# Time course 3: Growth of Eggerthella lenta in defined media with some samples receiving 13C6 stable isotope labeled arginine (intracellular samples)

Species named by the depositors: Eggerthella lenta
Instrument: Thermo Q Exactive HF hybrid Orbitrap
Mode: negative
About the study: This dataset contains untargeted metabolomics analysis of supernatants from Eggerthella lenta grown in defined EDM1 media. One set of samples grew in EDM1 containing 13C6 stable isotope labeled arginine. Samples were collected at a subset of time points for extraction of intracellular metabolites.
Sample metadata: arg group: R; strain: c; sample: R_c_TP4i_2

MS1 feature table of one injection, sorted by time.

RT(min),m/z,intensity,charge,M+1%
1.49,157.0507,5.4e4,-,-
1.49,91.0197,4.8e4,-,-
1.49,243.1241,3.0e4,-,-
1.49,118.0047,1.4e4,-,-
1.49,286.1850,1.3e4,-,-
1.49,189.9459,1.3e4,-,-
1.49,100.9260,1.2e4,-,-
1.50,174.9264,3.1e4,-,-
1.50,125.8732,3.0e4,-,-
1.50,143.0351,1.8e4,-,-
1.50,209.8340,1.8e4,-,-
1.51,182.0460,8.4e4,-,-
1.51,185.9476,2.9e4,-,-
1.51,267.0473,2.8e4,-,-
1.51,193.0621,2.8e4,-,-
1.51,205.0355,2.5e4,-,-
1.51,172.0253,2.0e4,-,-
1.51,337.8620,1.9e4,-,-
1.51,268.0314,1.7e4,-,-
1.51,154.0147,1.6e4,-,-
1.51,110.0248,1.5e4,-,-
1.51,144.0303,1.5e4,-,-
1.51,124.0040,1.4e4,-,-
1.51,498.7850,1.4e4,-,-
1.51,493.8199,1.3e4,-,-
1.51,240.0283,1.2e4,-,-
1.51,111.0088,1.2e4,-,-
1.53,137.0245,1.8e5,1,9
1.53,225.8975,8.8e4,-,-
1.53,221.9030,3.5e4,-,-
1.54,212.1300,8.3e4,-,-
1.54,95.0252,3.9e4,-,-
1.54,216.9806,3.7e4,-,-
1.54,127.8704,1.9e4,-,-
1.54,114.0197,1.8e4,-,-
1.54,223.9007,1.3e4,-,-
1.54,149.9369,1.2e4,-,-
1.55,145.0871,7.8e4,-,-
1.55,199.9785,3.7e4,-,-
1.55,227.0386,2.4e4,-,-
1.55,219.8627,1.4e4,-,-
1.56,185.0821,5.1e4,-,-
1.56,273.0070,3.1e4,-,-
1.56,299.8664,2.2e4,-,-
1.57,97.0660,1.5e5,-,-
1.57,101.0245,6.4e4,-,-
1.57,231.9941,2.4e4,-,-
1.57,187.0250,2.3e4,-,-
1.57,212.0160,2.2e4,-,-
1.57,215.0015,1.9e4,-,-
1.58,84.9512,7.3e4,-,-
1.58,190.9753,3.2e4,-,-
1.58,96.0092,2.1e4,-,-
1.58,239.0233,1.2e4,-,-
1.60,271.9217,2.5e4,-,-
1.60,201.0770,2.4e4,-,-
1.60,90.9999,1.9e4,-,-
1.60,230.9410,1.7e4,-,-
1.60,354.0318,1.6e4,-,-
1.60,176.0389,1.5e4,-,-
1.60,92.9201,1.5e4,-,-
1.60,181.9918,1.3e4,-,-
1.61,136.8632,1.5e5,-,-
1.61,217.8657,7.7e4,-,-
1.61,275.8800,5.4e4,-,-
1.61,285.9089,5.0e4,-,-
1.61,124.9551,4.0e4,-,-
1.61,212.0196,3.0e4,-,-
1.61,102.9336,3.0e4,-,-
1.61,355.1956,2.4e4,-,-
1.61,231.9183,2.1e4,-,-
1.61,326.8304,2.0e4,-,-
1.61,364.8744,1.9e4,-,-
1.61,347.8724,1.8e4,-,-
1.61,193.9270,1.7e4,-,-
1.61,101.9411,1.7e4,-,-
1.61,212.0635,1.6e4,-,-
1.61,108.0456,1.4e4,-,-
1.61,235.9331,1.2e4,-,-
1.62,215.8687,1.2e5,-,-
1.62,180.8998,9.4e4,-,-
1.62,229.1085,4.4e4,-,-
1.62,153.9001,4.0e4,-,-
1.62,227.8947,2.8e4,-,-
1.62,277.8769,2.5e4,-,-
1.62,334.8639,2.3e4,-,-
1.62,143.9390,2.2e4,-,-
1.62,128.0718,2.2e4,-,-
1.62,342.8540,1.8e4,-,-
1.62,188.8878,1.7e4,-,-
1.62,187.8888,1.5e4,-,-
1.62,127.0149,1.5e4,-,-
1.62,184.8900,1.4e4,-,-
1.62,186.8643,1.4e4,-,-
1.62,158.9392,1.4e4,-,-
1.62,408.8239,1.3e4,-,-
1.63,96.9602,8.9e4,-,-
1.63,202.9291,5.9e4,-,-
1.63,169.9288,2.5e4,-,-
1.63,142.9443,1.7e4,-,-
1.63,119.0252,1.3e4,-,-
1.63,94.9807,1.3e4,-,-
1.64,167.9318,7.9e4,-,-
1.64,115.0765,7.8e4,-,-
1.64,68.0142,4.2e4,-,-
1.64,123.9020,3.0e4,-,-
1.64,340.8551,2.6e4,-,-
1.64,190.9385,2.6e4,-,-
1.64,148.9428,1.9e4,-,-
1.64,145.0701,1.9e4,-,-
1.64,212.1345,1.8e4,-,-
1.64,156.0303,1.5e4,-,-
1.64,302.8990,1.3e4,-,-
1.65,129.0194,1.9e5,1,7
1.65,197.8900,1.4e5,-,-
1.65,141.8681,1.1e5,-,-
1.65,115.0037,1.0e5,-,-
1.65,267.8482,7.5e4,-,-
1.65,339.8387,5.9e4,-,-
1.65,386.8416,5.6e4,-,-
1.65,197.0491,5.2e4,-,-
1.65,213.0229,3.9e4,-,-
1.65,388.8420,3.2e4,-,-
1.65,146.9707,3.2e4,-,-
1.65,340.8367,2.7e4,-,-
1.65,341.1796,2.0e4,-,-
1.65,139.0071,1.7e4,-,-
1.65,350.8686,1.7e4,-,-
1.65,255.0911,1.7e4,-,-
1.65,320.8647,1.5e4,-,-
1.65,253.8271,1.4e4,-,-
1.65,319.8276,1.4e4,-,-
1.65,143.0544,1.3e4,-,-
1.67,190.9770,4.0e4,-,-
1.67,145.0507,3.2e4,-,-
1.67,181.0177,2.5e4,-,-
1.67,183.0334,1.8e4,-,-
1.67,112.0405,1.3e4,-,-
1.67,103.9500,1.2e4,-,-
1.68,184.0616,1.6e5,-,-
1.68,146.9078,1.7e4,-,-
1.68,166.8918,1.4e4,-,-
1.69,189.1134,5.9e4,-,-
1.69,138.8602,3.4e4,-,-
1.69,192.9329,2.4e4,-,-
1.69,403.8319,2.0e4,-,-
1.69,214.8245,1.8e4,-,-
1.69,206.9219,1.4e4,-,-
1.71,191.8553,1.2e5,-,-
1.71,198.1138,3.6e4,-,-
1.71,171.0663,2.9e4,-,-
1.71,100.9535,2.7e4,-,-
1.71,122.0329,1.7e4,-,-
1.71,146.0460,1.6e4,-,-
1.71,498.7848,1.4e4,-,-
1.72,71.0139,2.8e4,-,-
1.72,258.9913,2.3e4,-,-
1.72,391.8717,1.7e4,-,-
1.72,165.9293,1.3e4,-,-
1.72,256.8936,1.3e4,-,-
1.72,214.8683,1.3e4,-,-
1.73,94.9266,1.3e4,-,-
1.75,124.9914,2.2e4,-,-
1.75,234.9345,1.6e4,-,-
1.75,102.9331,1.4e4,-,-
1.76,172.0981,1.1e5,-,-
1.76,200.0315,3.8e4,-,-
1.76,215.0927,3.2e4,-,-
1.76,146.9724,2.9e4,-,-
1.76,94.0493,1.7e4,-,-
1.76,212.0635,1.7e4,-,-
1.76,270.9430,1.5e4,-,-
1.78,91.0195,5.6e4,-,-
1.78,231.9971,3.3e4,-,-
1.78,172.8679,3.2e4,-,-
1.78,89.0053,2.5e4,-,-
1.78,138.0328,2.4e4,-,-
1.78,187.9083,1.5e4,-,-
1.78,155.8971,1.4e4,-,-
1.79,221.8426,5.3e4,-,-
1.79,325.8625,3.4e4,-,-
1.79,182.8967,3.3e4,-,-
1.79,190.8588,2.0e4,-,-
1.79,138.9069,2.0e4,-,-
1.79,91.0302,1.7e4,-,-
1.79,231.9452,1.7e4,-,-
1.79,300.9201,1.5e4,-,-
1.79,223.9085,1.4e4,-,-
1.80,173.0820,1.6e5,-,-
1.80,103.0402,9.4e4,-,-
1.80,185.8658,8.6e4,-,-
1.80,98.9492,5.6e4,-,-
1.80,335.8623,2.3e4,-,-
1.80,355.8500,2.2e4,-,-
1.80,326.0370,2.1e4,-,-
1.80,192.9329,2.1e4,-,-
1.80,484.7910,1.5e4,-,-
1.80,195.8946,1.3e4,-,-
1.81,246.1140,3.7e4,-,-
1.81,212.0160,1.9e4,-,-
1.81,146.9438,1.7e4,-,-
1.81,327.8596,1.4e4,-,-
1.81,239.8520,1.4e4,-,-
1.82,229.8744,4.5e4,-,-
1.82,126.8811,2.8e4,-,-
1.82,190.9189,1.8e4,-,-
1.84,162.8392,1.9e5,-,-
1.84,265.8512,1.1e5,-,-
1.84,219.8456,8.5e4,-,-
1.84,164.8362,6.2e4,-,-
1.84,317.8306,4.1e4,-,-
1.84,335.8915,3.0e4,-,-
1.84,190.8886,2.5e4,-,-
1.84,126.0309,2.0e4,-,-
1.84,256.8224,1.7e4,-,-
1.84,119.0252,1.3e4,-,-
1.84,390.8381,1.2e4,-,-
1.85,116.0718,1.4e5,-,-
1.85,199.0072,1.1e5,-,-
1.85,140.9862,5.8e4,-,-
1.85,199.8869,4.9e4,-,-
1.85,164.0354,2.8e4,-,-
1.85,98.9069,2.7e4,-,-
1.85,321.9040,1.8e4,-,-
1.85,245.1401,1.8e4,-,-
1.85,102.9335,1.7e4,-,-
1.85,175.0977,1.6e4,-,-
1.85,146.9450,1.4e4,-,-
1.85,482.7903,1.3e4,-,-
1.85,186.9058,1.3e4,-,-
1.86,112.9809,1.4e4,-,-
1.87,231.9954,2.5e4,-,-
1.87,269.8453,1.9e4,-,-
1.87,223.8396,1.3e4,-,-
1.89,143.8652,6.3e4,-,-
1.89,112.9888,3.0e4,-,-
1.89,167.9796,2.4e4,-,-
1.89,128.8782,2.2e4,-,-
1.89,385.8469,1.2e4,-,-
1.90,357.8808,1.5e4,-,-
1.90,408.8238,1.4e4,-,-
1.91,315.8337,6.5e4,-,-
1.91,165.0558,3.7e4,-,-
1.91,190.8786,3.2e4,-,-
1.91,119.9470,1.8e4,-,-
1.91,158.8468,1.7e4,-,-
1.91,188.9864,1.5e4,-,-
1.91,248.8873,1.5e4,-,-
1.91,276.0180,1.4e4,-,-
1.91,143.0351,1.3e4,-,-
1.91,192.9110,1.3e4,-,-
1.91,183.0334,1.3e4,-,-
1.92,113.0245,1.3e5,-,-
1.92,117.0558,8.5e4,-,-
1.92,188.8617,3.4e4,-,-
1.92,376.8129,1.8e4,-,-
1.92,207.0124,1.4e4,-,-
1.92,146.9453,1.3e4,-,-
1.94,160.8421,1.9e5,-,-
1.94,244.1378,5.1e4,-,-
1.94,211.0283,5.0e4,-,-
1.94,170.8710,4.4e4,-,-
1.94,90.9996,1.6e4,-,-
1.94,354.0320,1.5e4,-,-
1.94,257.8569,1.3e4,-,-
1.94,83.0252,1.3e4,-,-
1.97,217.1082,3.4e4,-,-
1.97,190.9207,1.8e4,-,-
1.97,112.9811,1.3e4,-,-
1.98,110.9758,1.4e5,-,-
2.02,103.9200,9.4e4,-,-
2.02,366.8577,7.0e4,1,18
2.02,214.8198,3.8e4,-,-
2.02,161.8848,3.2e4,-,-
2.02,192.9330,1.8e4,-,-
2.02,220.8732,1.7e4,-,-
2.03,246.8645,4.2e4,-,-
2.03,324.8465,3.8e4,-,-
2.03,183.8982,3.4e4,-,-
2.03,201.0770,3.3e4,-,-
2.03,365.8496,2.6e4,-,-
2.03,292.8703,2.6e4,-,-
2.03,194.8558,1.7e4,-,-
2.03,102.9336,1.7e4,-,-
2.03,302.8992,1.7e4,-,-
2.05,232.8591,5.5e4,-,-
2.05,221.8747,5.4e4,-,-
2.05,204.9322,4.4e4,-,-
2.05,199.8052,4.4e4,-,-
2.05,242.8875,4.3e4,-,-
2.05,370.8397,4.3e4,-,-
2.05,226.8243,3.3e4,-,-
2.05,185.8960,1.9e4,-,-
2.05,232.7641,1.7e4,-,-
2.05,188.9042,1.6e4,-,-
2.05,244.8851,1.6e4,-,-
2.05,216.9360,1.4e4,-,-
2.06,222.8302,8.8e4,-,-
2.06,284.8384,7.8e4,-,-
2.06,186.9058,4.2e4,-,-
2.06,234.8561,3.7e4,-,-
2.06,263.9196,2.4e4,-,-
2.06,212.0208,2.3e4,-,-
2.06,229.9010,1.9e4,-,-
2.06,253.8432,1.8e4,-,-
2.06,112.9645,1.8e4,-,-
2.06,343.8373,1.8e4,-,-
2.06,211.9216,1.4e4,-,-
2.06,265.9198,1.3e4,-,-
2.06,206.8597,1.3e4,-,-
2.07,309.8604,1.8e5,-,-
2.07,336.8794,1.7e5,-,-
2.07,276.8680,1.1e5,-,-
2.07,252.9164,9.7e4,-,-
2.07,224.8272,8.5e4,-,-
2.07,259.8777,7.5e4,-,-
2.07,286.8971,6.6e4,-,-
2.07,134.8947,6.2e4,-,-
2.07,341.8365,5.5e4,-,-
2.07,316.9097,5.0e4,-,-
2.07,124.8911,4.3e4,-,-
2.07,223.8724,4.0e4,-,-
2.07,231.9431,3.9e4,-,-
2.07,222.9137,3.2e4,-,-
2.07,211.9149,2.9e4,-,-
2.07,358.8268,2.2e4,-,-
2.07,199.9021,2.1e4,-,-
2.07,198.9045,2.0e4,-,-
2.07,182.9887,1.8e4,-,-
2.07,314.8177,1.7e4,-,-
2.07,91.9213,1.7e4,-,-
2.07,216.8182,1.7e4,-,-
2.07,162.9140,1.5e4,-,-
2.07,207.0512,1.4e4,-,-
2.07,148.9703,1.3e4,-,-
2.08,60.4751,1.9e5,-,-
2.08,213.9169,1.8e5,-,-
2.08,226.9093,1.7e5,-,-
2.08,163.9289,1.6e5,-,-
2.08,249.8490,1.5e5,-,-
2.08,60.4761,1.5e5,-,-
2.08,292.8966,1.5e5,-,-
2.08,149.9129,1.4e5,-,-
2.08,161.9137,1.3e5,-,-
2.08,193.9108,1.2e5,-,-
2.08,249.8921,9.8e4,-,-
2.08,251.8462,9.3e4,-,-
2.08,60.9753,8.2e4,-,-
2.08,209.9190,7.1e4,-,-
2.08,265.9124,7.0e4,-,-
2.08,63.9926,7.0e4,-,-
2.08,383.8478,6.3e4,-,-
2.08,311.8574,6.0e4,-,-
2.08,228.9046,6.0e4,-,-
2.08,159.8869,5.6e4,-,-
2.08,60.9763,5.6e4,-,-
2.08,180.9191,5.3e4,-,-
2.08,182.9195,4.8e4,-,-
2.08,249.9221,4.6e4,-,-
2.08,163.9137,4.5e4,-,-
2.08,303.8870,3.6e4,-,-
2.08,250.8921,3.6e4,-,-
2.08,270.9192,3.5e4,-,-
2.08,333.8999,3.4e4,-,-
2.08,278.8650,3.4e4,-,-
2.08,379.8659,3.2e4,-,-
2.08,368.8579,3.1e4,-,-
2.08,62.9854,3.1e4,-,-
2.08,382.8399,3.0e4,-,-
2.08,104.9282,3.0e4,-,-
2.08,194.9059,2.8e4,-,-
2.08,288.9124,2.7e4,-,-
2.08,61.4742,2.7e4,-,-
2.08,372.8399,2.6e4,-,-
2.08,355.8210,2.3e4,-,-
2.08,286.8355,1.9e4,-,-
2.08,223.9121,1.9e4,-,-
2.08,387.8438,1.8e4,-,-
2.08,101.9250,1.8e4,-,-
2.08,237.8865,1.8e4,-,-
2.08,250.9202,1.7e4,-,-
2.08,122.0248,1.7e4,-,-
2.08,389.8302,1.5e4,-,-
2.08,157.0507,1.5e4,-,-
2.08,316.9201,1.5e4,-,-
2.08,121.0044,1.4e4,-,-
2.09,101.0245,1.2e5,-,-
2.09,170.8842,1.2e5,-,-
2.09,119.0350,8.4e4,-,-
2.09,162.9400,7.5e4,-,-
2.09,205.9235,4.1e4,-,-
2.09,385.8483,3.5e4,-,-
2.09,297.9379,3.2e4,-,-
2.09,188.8948,3.0e4,-,-
2.09,124.9840,2.8e4,-,-
2.09,246.9277,2.5e4,-,-
2.09,61.4751,2.2e4,-,-
2.09,165.9090,2.0e4,-,-
2.09,313.1198,2.0e4,-,-
2.09,218.8817,1.9e4,-,-
